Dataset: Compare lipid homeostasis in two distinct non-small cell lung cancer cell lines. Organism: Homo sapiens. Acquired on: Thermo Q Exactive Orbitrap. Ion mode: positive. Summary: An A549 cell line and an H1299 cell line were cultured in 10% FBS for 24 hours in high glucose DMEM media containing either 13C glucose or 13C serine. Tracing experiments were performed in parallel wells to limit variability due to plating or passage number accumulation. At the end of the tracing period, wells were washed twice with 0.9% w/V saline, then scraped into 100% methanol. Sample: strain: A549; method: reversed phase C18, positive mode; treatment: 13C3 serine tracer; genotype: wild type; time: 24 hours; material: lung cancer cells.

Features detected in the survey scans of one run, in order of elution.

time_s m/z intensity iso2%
1016 343.209 2.5e5 -
1016 445.277 2.3e5 -
1016 967.819 2.3e5 -
1016 825.698 2.0e5 -
1017 822.755 2.0e6 -
1017 780.707 1.1e6 21
1017 1425.977 9.1e5 52
1017 577.519 8.8e5 -
1017 750.615 7.8e5 22
1017 696.650 7.5e5 -
1017 666.573 7.0e5 -
1017 768.707 5.5e5 -
1017 811.758 4.4e5 -
1017 951.811 3.8e5 -
1017 662.616 3.7e5 -
1017 1443.017 2.5e5 -
1017 773.662 2.5e5 -
1017 979.843 2.4e5 84
1017 824.689 2.2e5 -
1018 1463.995 2.8e5 45
1019 747.605 1.3e6 -
1019 742.649 1.1e6 -
1019 785.662 4.2e5 -
1019 1447.960 2.7e5 -
1019 749.611 1.6e6 -
1019 744.655 1.4e6 -
1019 827.710 7.9e5 -
1019 810.754 6.8e5 -
1019 885.832 6.3e5 -
1019 724.718 4.5e5 -
1019 815.709 3.3e5 -
1019 643.585 2.9e5 -
1019 765.584 2.8e5 -
1019 1442.013 2.4e5 -
1019 819.727 2.3e5 -
1019 948.736 2.3e5 -
1019 763.577 2.2e5 -
1020 926.756 6.8e5 -
1020 527.479 2.3e5 -
1020 746.699 2.3e5 -
